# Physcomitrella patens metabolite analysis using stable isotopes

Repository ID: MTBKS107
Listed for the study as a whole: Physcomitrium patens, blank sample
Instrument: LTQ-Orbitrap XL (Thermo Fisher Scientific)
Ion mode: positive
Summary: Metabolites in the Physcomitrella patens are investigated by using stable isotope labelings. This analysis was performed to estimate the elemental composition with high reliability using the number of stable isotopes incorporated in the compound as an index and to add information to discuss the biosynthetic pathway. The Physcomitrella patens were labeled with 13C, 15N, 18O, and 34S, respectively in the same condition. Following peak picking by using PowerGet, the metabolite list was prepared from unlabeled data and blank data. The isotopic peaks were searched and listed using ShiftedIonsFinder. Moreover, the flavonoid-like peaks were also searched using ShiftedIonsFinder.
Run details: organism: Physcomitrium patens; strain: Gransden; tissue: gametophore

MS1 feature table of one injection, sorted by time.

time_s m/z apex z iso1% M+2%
653 165.055 1.5e5 1 10 -
655 294.118 1.3e5 1 10 -
657 135.065 1.3e5 1 13 -
664 135.065 3.7e5 1 5 -
664 478.192 3.6e5 1 23 -
664 297.118 1.8e5 1 11 -
664 138.091 1.6e5 1 10 -
664 335.074 1.5e5 1 13 7
677 170.081 1.3e5 - - -
681 172.157 3.0e5 - - -
683 170.081 1.6e5 1 9 -
691 132.102 4.4e5 - - -
691 260.161 2.0e5 1 11 -
693 292.133 3.5e5 1 12 3
695 300.129 1.3e5 1 11 -
702 140.034 2.7e5 1 6 -
704 274.176 5.2e5 1 13 -
704 446.151 1.5e5 1 18 -
706 162.076 1.5e5 1 7 -
712 613.159 3.3e5 1 19 9
712 518.172 3.0e5 1 17 -
712 308.081 1.7e5 2 27 -
712 314.145 1.6e5 1 13 -
712 177.039 1.3e5 - - -
713 172.157 7.7e5 - - -
719 358.134 2.1e5 1 16 -
727 229.155 4.3e5 1 12 -
729 180.127 3.0e5 2 18 -
731 170.081 3.1e5 - - -
732 266.096 3.1e5 1 10 -
732 139.050 2.2e5 1 7 -
732 385.134 2.2e5 1 16 -
732 247.092 1.7e5 - - -
734 382.134 1.4e5 - - -
737 187.135 2.7e5 2 18 -
737 168.052 2.4e5 - - -
737 245.077 2.2e5 1 9 -
737 373.263 1.5e5 - - -
739 396.150 2.1e5 1 13 -
741 314.145 7.7e5 1 10 -
741 328.103 4.5e5 1 15 -
741 105.055 2.9e5 - - -
741 175.087 2.8e5 1 12 -
741 517.203 2.5e5 1 25 -
741 279.108 1.7e5 - - -
741 497.198 1.4e5 1 19 -
741 135.065 1.4e5 - - -
743 622.238 2.2e5 - - -
743 580.245 2.1e5 1 24 -
743 563.218 1.6e5 1 21 -
744 487.192 7.8e5 1 22 -
744 312.165 4.1e5 1 14 -
744 429.160 1.4e5 - - -
746 666.283 5.1e5 1 28 -
746 305.063 4.3e5 1 11 -
746 587.127 3.1e5 - - -
746 571.163 1.6e5 - - -
746 664.302 1.6e5 1 32 -
748 241.155 7.3e5 - - -
748 133.105 3.7e5 - - -
748 247.129 2.8e5 1 10 -
748 430.157 2.6e5 - - -
748 301.085 2.3e5 - - -
750 402.161 3.6e5 1 18 -
750 294.118 2.8e5 1 13 -
750 237.087 2.5e5 1 12 -
750 420.096 1.5e5 1 19 -
750 205.071 1.3e5 - - -
752 428.213 6.7e5 1 18 -
752 343.307 5.1e5 1 19 -
752 516.229 4.3e5 1 20 -
752 367.117 3.3e5 1 16 -
752 322.107 1.5e5 1 17 -
754 442.228 2.5e5 1 20 -
754 306.148 2.2e5 1 11 -
755 368.137 2.1e5 1 16 -
755 510.193 1.9e5 - - -
755 180.136 1.4e5 2 15 -
757 165.055 2.9e5 - - -
757 353.138 2.5e5 1 15 7
757 132.099 2.4e5 - - -
758 480.183 1.9e5 1 19 -
760 165.055 8.3e5 1 10 2
760 448.182 4.7e5 1 19 -
761 566.208 4.9e5 1 23 -
761 136.076 3.1e5 - - -
761 526.149 2.1e5 1 25 -
761 314.092 2.0e5 1 12 -
761 462.161 2.0e5 1 13 -
763 402.161 3.9e5 1 14 -
763 492.208 3.1e5 1 25 -
763 385.134 2.7e5 1 17 -
763 309.112 2.2e5 - - -
763 367.123 1.4e5 1 13 -
765 149.081 2.6e5 1 7 -
765 392.166 2.0e5 1 22 -
766 311.134 3.7e5 1 10 -
766 171.131 3.7e5 2 16 -
766 335.091 2.1e5 1 12 -
766 304.150 1.9e5 1 14 -
766 247.129 1.3e5 - - -
770 356.137 3.5e5 1 14 -
770 263.578 3.4e5 2 24 -
770 245.150 2.1e5 - - -
770 493.203 2.0e5 - - -
770 255.098 1.9e5 - - -
770 233.150 1.7e5 - - -
770 164.141 1.4e5 2 16 -
770 391.274 1.4e5 - - -
770 233.113 1.3e5 - - -
771 574.165 8.7e5 1 23 3
771 476.188 4.2e5 1 21 -
771 448.127 3.9e5 1 21 -
771 323.091 2.4e5 1 11 -
771 497.198 1.9e5 1 23 -
773 294.118 6.5e5 1 13 -
773 261.145 4.5e5 1 10 -
773 370.153 3.8e5 1 17 5
773 472.068 2.1e5 - - -
773 298.113 1.8e5 - - -
773 287.040 1.3e5 - - -
775 181.134 3.0e5 2 25 -
775 165.149 1.9e5 - - -
777 132.105 1.9e5 1 16 40
777 132.099 1.6e5 1 6 19
777 420.096 1.4e5 1 21 -
777 412.181 1.4e5 1 17 -
779 121.065 5.2e5 1 14 -
779 173.147 4.8e5 2 17 -
779 132.098 1.5e5 1 6 -
780 462.197 7.7e5 1 23 2
780 398.202 5.4e5 1 15 -
780 188.092 3.3e5 1 9 -
780 481.239 2.8e5 1 23 -
780 311.134 2.7e5 1 14 -
780 181.073 2.5e5 - - -
780 362.156 2.4e5 - - -
780 395.145 2.3e5 - - -
780 350.145 2.0e5 - - -
780 131.070 1.5e5 1 8 -
780 641.288 1.4e5 - - -
782 510.194 6.2e5 1 20 3
782 418.080 3.3e5 1 18 -
782 322.096 1.7e5 - - -
783 344.098 5.5e5 1 14 -
783 255.601 2.6e5 2 25 -
783 361.139 2.1e5 1 18 -
785 348.129 7.7e5 1 15 -
785 428.122 4.9e5 1 16 -
785 284.099 4.2e5 1 11 -
785 181.073 3.1e5 2 19 -
785 202.636 1.8e5 - - -
787 284.134 5.2e5 - - -
787 480.183 4.6e5 1 23 -
787 188.133 3.8e5 - - -
787 458.133 2.8e5 1 18 -
788 385.134 7.8e5 1 17 -
788 402.161 7.1e5 1 13 -
788 351.122 5.8e5 1 16 -
788 367.123 4.2e5 1 14 -
788 267.107 2.3e5 - - -
788 379.199 1.5e5 1 29 -
788 178.130 1.5e5 - - -
788 342.198 1.3e5 - - -
788 187.635 1.3e5 - - -
790 177.647 7.3e5 2 20 -
790 155.136 3.9e5 2 17 -
790 149.081 3.3e5 - - -
790 328.160 3.0e5 1 14 -
791 156.144 1.9e5 - - -
791 430.157 1.6e5 - - -
791 163.152 1.6e5 - - -
791 190.107 1.5e5 - - -
793 258.145 6.0e5 1 13 -
793 171.131 4.9e5 2 22 -
793 232.027 4.7e5 1 8 -
793 368.137 3.3e5 1 15 -
794 664.267 2.5e5 1 26 -
794 180.126 2.5e5 2 18 -
794 423.242 1.9e5 1 24 -
796 311.281 7.8e5 1 17 -
796 261.145 3.1e5 1 11 -
796 149.136 3.0e5 - - -
797 353.138 5.3e5 1 12 -
797 189.131 2.0e5 - - -
797 557.122 1.6e5 1 18 -
799 297.265 4.4e5 1 14 -
799 433.193 3.7e5 1 19 -
799 298.113 3.2e5 1 12 -
799 149.638 2.0e5 - - -
800 188.092 6.2e5 1 8 -
800 203.139 3.3e5 1 9 -
800 188.137 2.5e5 2 19 -
800 300.054 1.3e5 - - -
802 233.092 2.5e5 1 13 -
802 188.150 1.5e5 2 21 -
802 707.350 1.3e5 1 33 -
803 132.102 6.1e5 - - -
803 189.123 4.3e5 1 8 -
803 188.640 3.6e5 2 19 -
803 353.189 2.2e5 2 39 -
803 343.205 1.6e5 2 39 -
803 628.791 1.3e5 2 40 -
805 321.191 5.9e5 2 29 -
805 267.107 4.0e5 1 9 -
805 327.191 2.3e5 2 35 -
805 641.376 2.1e5 1 30 -
806 132.102 4.5e5 - - -
806 568.170 1.4e5 1 21 -
808 188.146 2.3e5 2 28 -
808 190.107 1.9e5 1 10 -
808 122.027 1.4e5 - - -
809 237.087 7.4e5 1 10 -
809 172.157 4.5e5 - - -
811 472.148 5.0e5 - - -
811 336.197 2.4e5 2 32 -
812 362.156 6.1e5 1 14 -
812 304.072 2.1e5 2 22 -
812 188.138 1.6e5 - - -
812 307.122 1.6e5 - - -
814 163.644 1.8e5 - - -
814 172.656 1.4e5 - - -
815 188.092 7.1e5 - - -
815 181.073 6.5e5 2 21 -
815 361.139 4.3e5 1 19 -
815 261.145 2.5e5 1 11 -
815 232.027 2.4e5 1 8 -
815 158.071 1.4e5 2 30 -
817 187.135 6.8e5 2 18 -
817 517.203 4.1e5 1 20 -
817 485.180 1.6e5 - - -
817 175.087 1.5e5 1 11 -
817 294.599 1.3e5 2 20 -
818 163.152 8.3e5 - - -
818 420.096 3.4e5 1 16 -
818 275.160 1.4e5 1 14 -
820 551.187 5.8e5 1 32 -
820 186.076 3.3e5 1 9 -
821 169.050 3.4e5 1 9 -
821 328.160 2.4e5 1 13 -
821 353.189 1.7e5 2 45 -
821 331.102 1.4e5 1 18 -
823 261.097 8.3e5 1 12 -
823 296.134 3.2e5 1 23 -
823 117.055 2.8e5 - - -
823 557.208 2.6e5 - - -
823 609.203 1.7e5 - - -
825 433.193 7.7e5 1 18 -
825 203.139 3.0e5 1 7 -
825 323.117 2.5e5 - - -
826 460.203 2.7e5 1 17 -
826 172.130 2.6e5 2 16 -
826 189.123 2.6e5 - - -
826 350.135 2.1e5 1 16 -
826 338.145 1.7e5 - - -
829 297.118 3.6e5 1 13 -
829 327.220 3.0e5 2 30 -
829 598.180 2.8e5 - - -
829 135.065 2.4e5 - - -
829 285.083 1.9e5 - - -
829 370.153 1.8e5 - - -
829 122.027 1.4e5 - - -
831 170.652 2.6e5 2 17 -
831 311.207 2.1e5 2 33 -
831 429.187 2.0e5 1 18 -
831 621.407 1.4e5 - - -
832 582.185 2.6e5 1 24 -
832 173.165 1.4e5 - - -
832 217.155 1.3e5 - - -
834 210.160 1.8e5 - - -
834 236.113 1.4e5 - - -
834 307.169 1.3e5 - - -
835 386.653 2.1e5 2 37 -
835 485.180 1.7e5 - - -
835 650.279 1.5e5 - - -
837 319.223 6.1e5 2 34 -
837 772.298 3.9e5 1 34 -
837 163.145 3.7e5 2 16 -
837 163.158 3.7e5 2 16 -
837 235.181 3.7e5 - - -
837 326.294 3.4e5 1 21 -
837 186.076 3.4e5 - - -
837 101.060 2.9e5 - - -
837 579.269 2.7e5 - - -
837 179.664 2.3e5 - - -
837 350.090 2.0e5 - - -
837 163.141 1.7e5 - - -
837 420.096 1.7e5 - - -
837 163.142 1.6e5 - - -
837 246.134 1.5e5 - - -
837 163.163 1.4e5 - - -
838 119.070 5.1e5 - - -
838 253.082 4.1e5 1 8 -
838 443.268 2.3e5 - - -
838 399.186 1.7e5 - - -
838 533.198 1.5e5 - - -
840 163.155 7.9e5 2 11 -
840 252.207 7.3e5 1 17 -
840 163.147 6.0e5 2 10 -
840 266.223 3.1e5 1 17 -
840 727.283 2.4e5 2 80 -
840 325.304 2.3e5 1 19 31
840 179.169 1.4e5 - - -
842 210.160 2.2e5 1 11 -
842 325.307 1.9e5 1 23 -
842 232.082 1.3e5 - - -
842 275.160 1.3e5 - - -
843 321.112 6.7e5 1 11 5
843 163.143 2.9e5 2 18 -
843 325.287 2.2e5 - - -
843 239.103 1.3e5 - - -
845 163.161 2.1e5 2 13 -
846 188.640 6.4e5 2 22 -
846 434.737 3.6e5 2 50 -
846 302.186 2.5e5 1 18 -
846 476.188 1.3e5 - - -
848 119.070 8.1e5 - - -
848 188.138 5.6e5 2 14 -
848 188.145 5.5e5 2 14 -
848 188.133 2.5e5 2 32 -
848 188.151 1.8e5 2 26 -
848 188.646 1.6e5 - - -
849 608.316 3.9e5 2 62 -
849 188.146 2.9e5 2 26 -
849 443.268 2.8e5 2 48 -
849 234.097 2.4e5 - - -
849 356.155 1.5e5 - - -
849 851.353 1.3e5 - - -
851 399.186 5.7e5 1 16 -
851 326.181 4.9e5 1 13 -
851 101.060 4.4e5 - - -
851 319.079 4.0e5 1 14 7
851 443.176 3.3e5 1 21 -
851 343.205 2.2e5 2 39 -
851 188.538 2.0e5 2 19 -
851 599.195 1.9e5 1 22 -
851 615.159 1.7e5 1 27 -
851 325.113 1.6e5 - - -
853 527.245 9.1e5 1 21 -
853 179.138 4.4e5 - - -
853 591.250 2.2e5 1 29 -
853 310.096 2.0e5 1 16 -
853 318.215 1.6e5 2 39 -
854 608.277 3.2e5 1 25 5
856 149.081 3.7e5 - - -
856 526.178 1.3e5 - - -
856 293.123 1.3e5 - - -
857 173.136 5.2e5 2 23 -
859 345.265 1.8e5 1 19 -
861 526.150 4.6e5 1 23 -
861 385.172 2.2e5 1 18 -
861 189.149 1.7e5 2 26 -
861 370.153 1.7e5 - - -
862 319.223 9.1e5 2 33 -
862 170.652 5.9e5 2 19 -
862 179.169 3.6e5 2 25 -
862 323.127 3.3e5 1 9 -
862 312.129 3.0e5 1 13 -
862 326.213 1.6e5 - - -
862 241.228 1.5e5 - - -
865 100.112 6.3e5 - - -
865 334.228 6.2e5 2 33 -
865 311.134 4.3e5 - - -
865 557.256 4.2e5 1 25 -
865 321.184 3.1e5 - - -
865 665.270 1.8e5 - - -
867 182.141 2.1e5 - - -
867 479.188 1.6e5 - - -
868 635.423 8.3e5 1 27 -
868 318.215 4.3e5 2 29 -
868 217.155 2.4e5 - - -
868 400.145 1.3e5 - - -
868 765.801 1.3e5 2 55 -
870 605.412 7.2e5 1 26 -
870 578.266 5.8e5 1 25 -
870 325.289 5.8e5 - - -
870 325.303 5.8e5 1 18 26
870 163.656 3.7e5 - - -
870 443.268 3.4e5 2 53 -
870 615.158 1.3e5 - - -
872 101.060 8.7e5 1 3 -
872 266.223 8.4e5 1 16 -
872 163.159 7.2e5 2 14 -
872 326.294 6.3e5 1 24 -
872 163.144 6.3e5 2 20 -
872 210.160 6.0e5 1 12 -
872 235.180 5.7e5 - - -
872 163.138 3.5e5 2 14 -
872 163.165 3.5e5 - - -
872 163.161 3.1e5 - - -
872 163.131 3.0e5 - - -
872 163.172 3.0e5 - - -
872 163.140 2.6e5 2 19 -
872 224.176 2.3e5 - - -
872 238.228 2.1e5 - - -
872 163.127 2.0e5 - - -
872 163.167 1.9e5 - - -
872 188.632 1.5e5 - - -
872 188.616 1.4e5 - - -
872 145.050 1.4e5 - - -
